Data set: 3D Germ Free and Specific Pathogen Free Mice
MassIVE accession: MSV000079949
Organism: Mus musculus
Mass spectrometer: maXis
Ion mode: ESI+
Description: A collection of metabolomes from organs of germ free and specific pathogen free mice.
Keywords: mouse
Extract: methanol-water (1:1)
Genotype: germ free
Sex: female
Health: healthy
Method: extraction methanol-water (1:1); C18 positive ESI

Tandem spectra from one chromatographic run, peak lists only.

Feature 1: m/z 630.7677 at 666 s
m/z | 241.178 | 223.160 | 239.161 | 169.125 | 521.531 | 197.166 | 242.178 | 195.154 | 221.142 | 297.267 | 315.286 | 627.802 | 628.769 | 151.145 | 465.449 | 207.196 | 196.954 | 477.424 | 145.095 | 191.191 | 285.136 | 163.196 | 222.143 | 577.616 | 295.314 | 353.169 | 577.647 | 196.160
RelativeIntensity | 100 | 53 | 46 | 38 | 30 | 30 | 28 | 26 | 23 | 21 | 19 | 18 | 18 | 17 | 16 | 15 | 15 | 14 | 14 | 14 | 14 | 14 | 14 | 14 | 13 | 13 | 13 | 13

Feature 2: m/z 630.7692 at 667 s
m/z | 241.178 | 221.141 | 169.125 | 223.159 | 239.157 | 195.152 | 297.270 | 521.539 | 315.288 | 151.144 | 317.349 | 523.543 | 627.710 | 317.306 | 171.133 | 91.022 | 259.199 | 239.203 | 315.139 | 627.773 | 195.187 | 140.138 | 197.173 | 198.177 | 577.634 | 180.152 | 345.300 | 251.257
RelativeIntensity | 100 | 89 | 81 | 76 | 66 | 64 | 58 | 58 | 55 | 53 | 47 | 47 | 44 | 40 | 38 | 37 | 36 | 36 | 36 | 36 | 34 | 34 | 34 | 34 | 33 | 33 | 32 | 31

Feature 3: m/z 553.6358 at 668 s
m/z | 313.320 | 550.872 | 553.638 | 551.879 | 314.323 | 163.070 | 199.093 | 299.312 | 263.317 | 315.319 | 265.258 | 551.616 | 132.019 | 472.457 | 536.448 | 115.133 | 273.268 | 291.318 | 131.147 | 464.721 | 303.275 | 494.401 | 357.361 | 383.341 | 456.173 | 171.194 | 316.154 | 334.139
RelativeIntensity | 100 | 36 | 29 | 22 | 17 | 9 | 7 | 6 | 6 | 6 | 6 | 6 | 6 | 6 | 6 | 5 | 5 | 5 | 5 | 5 | 5 | 5 | 5 | 5 | 5 | 5 | 5 | 5

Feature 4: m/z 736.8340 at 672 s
m/z | 736.836 | 734.846 | 733.818 | 239.199 | 673.775 | 492.551 | 293.292 | 622.684 | 281.238 | 221.183 | 732.860 | 257.217 | 622.649 | 623.659 | 243.178 | 195.189 | 349.342 | 184.156 | 165.929 | 676.784 | 153.129 | 675.777 | 624.671 | 240.208 | 621.632 | 625.668 | 543.455 | 303.324
RelativeIntensity | 100 | 94 | 77 | 38 | 25 | 18 | 17 | 15 | 15 | 14 | 14 | 13 | 13 | 12 | 12 | 12 | 12 | 11 | 11 | 11 | 10 | 10 | 10 | 10 | 10 | 9 | 9 | 9

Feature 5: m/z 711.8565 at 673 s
m/z | 711.857 | 607.664 | 709.830 | 239.203 | 424.460 | 294.265 | 709.792 | 481.549 | 663.761 | 313.288 | 214.138 | 352.313 | 136.120 | 708.852 | 148.038 | 173.185 | 249.271 | 251.281 | 567.564 | 345.924 | 709.641 | 384.266 | 463.482 | 277.052 | 277.247 | 707.853 | 262.265 | 366.128
RelativeIntensity | 100 | 21 | 17 | 17 | 16 | 14 | 14 | 13 | 12 | 12 | 11 | 11 | 10 | 10 | 10 | 10 | 10 | 10 | 10 | 10 | 10 | 9 | 9 | 9 | 9 | 9 | 9 | 9

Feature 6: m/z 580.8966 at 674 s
m/z | 492.767 | 297.197 | 580.902 | 121.161 | 281.246 | 535.615 | 578.704 | 184.159 | 307.789 | 332.785 | 214.935 | 372.392 | 257.221 | 524.825 | 133.162 | 511.793 | 117.153 | 345.312 | 124.147 | 562.876 | 193.248 | 537.627 | 309.354 | 370.304 | 167.172 | 181.168 | 275.213 | 313.304
RelativeIntensity | 100 | 61 | 56 | 53 | 53 | 53 | 52 | 50 | 49 | 49 | 48 | 47 | 47 | 47 | 46 | 46 | 44 | 44 | 43 | 43 | 42 | 42 | 41 | 41 | 40 | 40 | 40 | 40

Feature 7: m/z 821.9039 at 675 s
m/z | 821.909 | 334.312 | 817.916 | 283.243 | 265.222 | 762.877 | 818.936 | 352.337 | 325.280 | 334.350 | 481.166 | 207.215 | 785.860 | 819.899 | 817.049 | 317.347 | 371.437 | 161.186 | 284.238 | 477.501 | 478.009 | 203.119 | 281.233 | 445.022 | 293.300 | 373.379 | 818.032 | 820.229
RelativeIntensity | 100 | 72 | 38 | 36 | 32 | 30 | 22 | 21 | 20 | 19 | 18 | 17 | 17 | 17 | 17 | 16 | 16 | 15 | 15 | 15 | 15 | 15 | 15 | 15 | 15 | 15 | 15 | 15

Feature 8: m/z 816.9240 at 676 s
m/z | 816.926 | 814.914 | 813.929 | 535.507 | 325.273 | 455.469 | 536.508 | 534.491 | 815.038 | 323.259 | 205.179 | 315.331 | 756.881 | 115.126 | 227.259 | 431.491 | 205.199 | 435.461 | 231.197 | 261.188 | 339.276 | 373.394 | 456.241 | 699.784 | 318.314 | 422.506 | 812.974 | 305.237
RelativeIntensity | 100 | 50 | 28 | 28 | 27 | 16 | 15 | 15 | 15 | 14 | 13 | 13 | 13 | 13 | 13 | 13 | 13 | 13 | 13 | 13 | 12 | 12 | 12 | 12 | 12 | 12 | 12 | 12

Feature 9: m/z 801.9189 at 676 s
m/z | 801.917 | 735.826 | 799.834 | 249.217 | 369.417 | 293.294 | 124.149 | 205.205 | 176.170 | 733.811 | 470.570 | 365.349 | 497.518 | 318.268 | 462.484 | 620.654 | 184.162 | 206.140 | 343.383 | 403.484 | 679.743 | 177.219 | 246.263 | 603.731 | 150.176 | 486.659 | 797.924 | 293.238
RelativeIntensity | 100 | 20 | 17 | 17 | 17 | 16 | 15 | 15 | 14 | 14 | 14 | 14 | 14 | 13 | 13 | 13 | 13 | 13 | 13 | 13 | 13 | 12 | 12 | 12 | 12 | 12 | 12 | 11

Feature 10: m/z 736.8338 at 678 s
m/z | 736.832 | 733.817 | 239.200 | 734.850 | 734.814 | 193.171 | 240.200 | 257.220 | 255.201 | 630.767 | 218.225 | 123.102 | 173.162 | 547.331 | 399.457 | 735.141 | 239.060 | 342.316 | 294.326 | 394.419 | 732.873 | 163.080 | 674.768 | 312.261 | 676.783 | 171.046 | 493.457 | 193.097
RelativeIntensity | 100 | 67 | 30 | 30 | 30 | 29 | 28 | 28 | 21 | 21 | 19 | 19 | 19 | 18 | 18 | 18 | 17 | 17 | 17 | 17 | 17 | 17 | 17 | 16 | 16 | 16 | 16 | 16

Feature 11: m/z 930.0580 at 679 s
m/z | 930.060 | 124.147 | 225.173 | 82.941 | 208.991 | 522.369 | 407.300 | 921.985 | 206.989 | 125.153 | 237.130 | 172.046 | 381.057 | 379.413 | 683.810 | 91.023 | 217.210 | 227.236 | 899.079 | 435.474 | 461.263 | 476.430 | 632.841 | 737.877 | 762.650 | 440.956 | 735.847 | 763.837
RelativeIntensity | 100 | 53 | 16 | 16 | 15 | 15 | 15 | 15 | 14 | 13 | 13 | 13 | 13 | 12 | 12 | 12 | 12 | 12 | 12 | 12 | 12 | 12 | 12 | 12 | 12 | 12 | 12 | 12

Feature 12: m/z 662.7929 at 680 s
m/z | 662.794 | 550.617 | 466.521 | 420.499 | 134.155 | 562.897 | 341.210 | 198.771 | 337.313 | 358.351 | 452.280 | 481.023 | 184.984 | 438.446 | 149.043 | 187.194 | 551.615 | 328.231 | 291.234 | 124.143 | 223.205 | 295.323 | 335.279 | 89.106 | 121.122 | 183.227 | 263.313 | 295.289
RelativeIntensity | 100 | 15 | 7 | 5 | 5 | 4 | 4 | 4 | 4 | 4 | 4 | 4 | 4 | 4 | 4 | 4 | 4 | 4 | 4 | 3 | 3 | 3 | 3 | 3 | 3 | 3 | 3 | 3

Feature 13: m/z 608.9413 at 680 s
m/z | 608.947 | 520.814 | 606.737 | 146.152 | 162.180 | 253.290 | 492.560 | 521.815 | 159.036 | 189.007 | 388.322 | 336.175 | 329.313 | 163.192 | 327.375 | 157.974 | 80.988 | 571.715 | 173.209 | 538.830 | 143.007 | 267.238 | 303.292 | 438.725 | 300.974 | 336.375 | 522.826 | 227.071
RelativeIntensity | 100 | 94 | 88 | 66 | 64 | 64 | 63 | 63 | 59 | 59 | 59 | 57 | 56 | 55 | 55 | 54 | 53 | 52 | 51 | 51 | 50 | 50 | 50 | 50 | 49 | 49 | 49 | 48

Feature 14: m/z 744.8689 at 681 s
m/z | 744.869 | 742.847 | 308.288 | 229.203 | 273.310 | 634.693 | 632.692 | 435.486 | 291.355 | 389.481 | 350.315 | 285.080 | 519.545 | 305.351 | 308.229 | 351.883 | 275.220 | 323.354 | 409.356 | 497.367 | 169.163 | 461.518 | 190.984 | 283.240 | 503.336 | 734.023 | 177.879 | 460.476
RelativeIntensity | 100 | 16 | 15 | 12 | 11 | 11 | 11 | 10 | 10 | 9 | 9 | 9 | 9 | 9 | 9 | 9 | 9 | 9 | 9 | 9 | 9 | 9 | 8 | 8 | 8 | 8 | 8 | 8

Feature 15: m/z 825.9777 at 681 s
m/z | 352.333 | 334.316 | 823.932 | 353.338 | 350.314 | 335.318 | 326.278 | 464.502 | 355.304 | 821.892 | 316.294 | 284.247 | 332.300 | 306.305 | 486.584 | 422.420 | 501.704 | 739.301 | 204.178 | 271.805 | 395.421 | 345.359 | 477.534 | 769.201 | 307.273 | 465.514 | 391.399 | 409.404
RelativeIntensity | 100 | 90 | 62 | 47 | 43 | 30 | 28 | 26 | 26 | 26 | 25 | 24 | 24 | 21 | 21 | 19 | 18 | 18 | 18 | 18 | 18 | 17 | 17 | 17 | 16 | 16 | 16 | 16

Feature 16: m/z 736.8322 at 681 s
m/z | 239.198 | 736.833 | 733.816 | 308.282 | 221.181 | 734.829 | 290.274 | 240.201 | 623.654 | 675.776 | 159.035 | 563.599 | 475.426 | 238.187 | 392.457 | 237.180 | 69.950 | 184.972 | 411.426 | 621.640 | 211.193 | 96.947 | 257.219 | 607.915 | 175.181 | 370.381 | 185.194 | 734.171
RelativeIntensity | 100 | 73 | 54 | 37 | 31 | 28 | 26 | 20 | 14 | 13 | 13 | 13 | 12 | 12 | 12 | 12 | 11 | 11 | 11 | 11 | 11 | 11 | 11 | 11 | 10 | 10 | 10 | 10

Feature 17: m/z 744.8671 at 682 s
m/z | 744.869 | 742.854 | 632.693 | 633.693 | 308.288 | 518.506 | 684.816 | 291.278 | 269.221 | 471.540 | 207.231 | 413.456 | 153.128 | 293.231 | 638.793 | 259.243 | 318.853 | 510.573 | 208.986 | 375.455 | 331.302 | 489.531 | 491.230 | 123.101 | 421.394 | 543.646 | 575.598 | 606.914
RelativeIntensity | 100 | 18 | 9 | 9 | 8 | 7 | 5 | 4 | 4 | 4 | 4 | 4 | 4 | 3 | 3 | 3 | 3 | 3 | 3 | 3 | 3 | 3 | 3 | 3 | 3 | 3 | 3 | 3

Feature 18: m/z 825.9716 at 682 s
m/z | 352.330 | 334.314 | 350.313 | 822.925 | 317.293 | 332.302 | 823.959 | 353.336 | 486.576 | 824.026 | 824.239 | 173.210 | 464.511 | 448.374 | 770.888 | 265.224 | 769.885 | 482.666 | 477.529 | 335.317 | 478.522 | 91.102 | 581.572 | 595.662 | 333.294 | 354.333 | 436.423 | 171.089
RelativeIntensity | 100 | 75 | 54 | 37 | 26 | 26 | 25 | 25 | 20 | 20 | 19 | 18 | 18 | 17 | 17 | 17 | 17 | 17 | 17 | 16 | 16 | 16 | 16 | 15 | 15 | 15 | 15 | 15

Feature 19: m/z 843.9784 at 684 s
m/z | 843.978 | 649.761 | 784.933 | 783.942 | 496.509 | 98.111 | 763.928 | 395.325 | 321.268 | 649.876 | 403.351 | 407.394 | 529.562 | 782.924 | 593.644 | 123.149 | 230.293 | 327.290 | 729.853 | 369.340 | 485.518 | 514.580 | 295.093 | 327.341 | 646.910 | 842.010 | 184.194 | 359.385
RelativeIntensity | 100 | 27 | 25 | 24 | 20 | 17 | 15 | 15 | 14 | 14 | 14 | 13 | 13 | 13 | 13 | 13 | 13 | 13 | 13 | 13 | 13 | 13 | 12 | 12 | 12 | 12 | 12 | 12

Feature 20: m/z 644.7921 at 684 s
m/z | 213.171 | 535.558 | 214.175 | 139.141 | 341.344 | 211.158 | 253.182 | 167.148 | 229.171 | 168.148 | 163.145 | 195.157 | 275.276 | 161.823 | 221.111 | 316.741 | 475.504 | 642.750 | 385.399 | 537.576 | 406.391 | 240.163 | 311.266 | 363.335 | 475.265 | 165.053 | 166.171 | 194.779
RelativeIntensity | 100 | 20 | 17 | 16 | 15 | 10 | 9 | 9 | 8 | 8 | 8 | 7 | 7 | 6 | 6 | 6 | 6 | 6 | 6 | 6 | 6 | 6 | 6 | 6 | 6 | 5 | 5 | 5

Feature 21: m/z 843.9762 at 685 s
m/z | 843.976 | 783.927 | 784.943 | 649.757 | 217.203 | 671.748 | 761.934 | 224.184 | 209.170 | 785.031 | 233.274 | 193.221 | 552.670 | 379.340 | 783.784 | 215.185 | 286.160 | 650.761 | 556.758 | 592.664 | 709.788 | 617.607 | 321.249 | 339.289 | 429.141 | 553.596 | 723.835 | 123.156
RelativeIntensity | 100 | 23 | 19 | 14 | 13 | 13 | 11 | 11 | 10 | 10 | 10 | 9 | 9 | 8 | 8 | 8 | 8 | 8 | 7 | 7 | 7 | 7 | 7 | 7 | 7 | 7 | 7 | 7

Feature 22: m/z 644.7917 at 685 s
m/z | 213.170 | 193.135 | 535.558 | 253.180 | 139.139 | 211.153 | 235.164 | 214.174 | 167.147 | 151.110 | 642.762 | 423.385 | 215.188 | 123.139 | 343.363 | 537.566 | 455.540 | 641.847 | 532.594 | 149.053 | 195.154 | 329.141 | 229.170 | 145.136 | 393.373 | 169.162 | 185.161 | 177.135
RelativeIntensity | 100 | 23 | 21 | 14 | 13 | 13 | 12 | 11 | 11 | 10 | 10 | 8 | 8 | 8 | 8 | 7 | 7 | 7 | 7 | 6 | 6 | 6 | 6 | 6 | 6 | 6 | 6 | 6

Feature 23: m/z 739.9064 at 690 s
m/z | 308.288 | 251.207 | 326.305 | 309.289 | 306.271 | 288.251 | 327.310 | 269.224 | 290.270 | 280.279 | 621.883 | 397.389 | 737.833 | 683.801 | 630.680 | 270.226 | 666.831 | 736.822 | 262.262 | 635.603 | 251.240 | 571.627 | 190.985 | 272.319 | 176.059 | 348.308 | 684.826 | 203.222
RelativeIntensity | 100 | 28 | 25 | 21 | 20 | 16 | 14 | 12 | 12 | 11 | 11 | 11 | 11 | 10 | 10 | 10 | 9 | 9 | 9 | 9 | 9 | 9 | 8 | 8 | 8 | 8 | 8 | 8

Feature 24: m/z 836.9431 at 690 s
m/z | 834.945 | 836.941 | 538.612 | 775.929 | 832.951 | 833.935 | 833.923 | 277.228 | 774.906 | 337.276 | 835.038 | 752.911 | 692.845 | 776.884 | 607.706 | 834.863 | 96.966 | 775.036 | 295.251 | 761.944 | 753.902 | 125.144 | 390.424 | 468.150 | 693.859 | 408.347 | 468.498 | 833.073
RelativeIntensity | 100 | 46 | 35 | 33 | 32 | 31 | 28 | 27 | 26 | 25 | 24 | 24 | 23 | 21 | 20 | 19 | 19 | 18 | 17 | 17 | 17 | 16 | 16 | 16 | 16 | 16 | 16 | 16

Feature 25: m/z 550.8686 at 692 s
m/z | 550.867 | 464.722 | 235.242 | 161.170 | 418.507 | 547.609 | 280.278 | 500.366 | 86.010 | 150.155 | 409.445 | 416.374 | 163.069 | 269.297 | 270.221 | 217.061 | 209.069 | 462.395 | 256.235 | 483.381 | 496.765 | 165.165 | 166.186 | 313.310 | 548.711 | 267.242 | 424.282 | 176.118
RelativeIntensity | 100 | 24 | 16 | 14 | 14 | 14 | 13 | 13 | 13 | 12 | 12 | 12 | 12 | 12 | 12 | 12 | 11 | 11 | 11 | 11 | 11 | 11 | 11 | 11 | 11 | 10 | 10 | 10

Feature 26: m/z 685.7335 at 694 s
m/z | 685.732 | 494.030 | 271.294 | 121.143 | 329.273 | 221.054 | 258.928 | 365.360 | 302.322 | 373.368 | 89.103 | 179.115 | 327.385 | 418.441 | 125.851 | 291.217 | 345.365 | 399.349 | 486.651 | 569.424 | 357.305 | 371.415 | 409.119 | 124.151 | 224.228 | 339.123 | 371.281 | 439.347
RelativeIntensity | 100 | 11 | 11 | 10 | 10 | 10 | 9 | 9 | 9 | 9 | 9 | 9 | 9 | 9 | 8 | 8 | 8 | 8 | 8 | 8 | 8 | 8 | 8 | 8 | 8 | 8 | 8 | 8

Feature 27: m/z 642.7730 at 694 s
m/z | 211.153 | 229.170 | 165.131 | 213.168 | 253.189 | 506.611 | 587.673 | 177.215 | 77.104 | 297.332 | 124.146 | 259.213 | 306.953 | 343.384 | 125.163 | 193.137 | 229.219 | 243.948 | 339.303 | 273.226 | 151.114 | 323.322 | 123.100 | 165.149 | 196.148 | 235.248 | 237.277 | 369.295
RelativeIntensity | 100 | 26 | 26 | 23 | 21 | 20 | 20 | 19 | 19 | 19 | 18 | 17 | 16 | 16 | 16 | 16 | 16 | 15 | 15 | 14 | 14 | 14 | 14 | 14 | 14 | 14 | 14 | 14

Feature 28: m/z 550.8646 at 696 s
m/z | 550.863 | 464.708 | 457.338 | 291.292 | 521.809 | 298.342 | 482.738 | 212.186 | 104.057 | 349.929 | 365.261 | 263.308 | 493.570 | 241.249 | 465.778 | 474.768 | 535.749 | 281.255 | 347.156 | 169.165 | 281.338 | 149.046 | 221.087 | 254.729 | 465.725 | 479.550 | 125.142 | 162.119
RelativeIntensity | 100 | 18 | 14 | 12 | 12 | 12 | 12 | 12 | 11 | 11 | 11 | 11 | 11 | 11 | 11 | 11 | 11 | 11 | 11 | 10 | 10 | 10 | 10 | 10 | 10 | 10 | 10 | 10

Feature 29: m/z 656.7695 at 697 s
m/z | 656.770 | 544.583 | 477.508 | 225.177 | 432.424 | 654.828 | 218.217 | 105.111 | 373.346 | 206.250 | 171.084 | 352.373 | 192.221 | 267.239 | 372.370 | 459.419 | 529.696 | 543.545 | 270.186 | 277.294 | 547.616 | 138.128 | 612.531 | 149.052 | 304.209 | 315.304 | 493.367 | 193.107
RelativeIntensity | 100 | 60 | 55 | 36 | 36 | 25 | 24 | 22 | 21 | 21 | 20 | 20 | 19 | 19 | 19 | 19 | 19 | 19 | 19 | 19 | 19 | 18 | 18 | 18 | 18 | 18 | 18 | 17

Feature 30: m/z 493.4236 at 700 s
m/z | 493.424 | 381.290 | 382.292 | 269.157 | 491.331 | 223.151 | 383.292 | 381.360 | 270.162 | 382.375 | 415.004 | 149.001 | 125.109 | 211.053 | 90.993 | 264.109 | 432.459 | 191.086 | 195.191 | 251.146 | 373.372 | 383.321 | 285.170 | 137.147 | 217.097 | 179.151 | 352.197 | 289.233
RelativeIntensity | 100 | 70 | 22 | 17 | 8 | 7 | 6 | 6 | 5 | 4 | 4 | 4 | 4 | 4 | 4 | 4 | 4 | 4 | 4 | 4 | 4 | 4 | 4 | 3 | 3 | 3 | 3 | 3
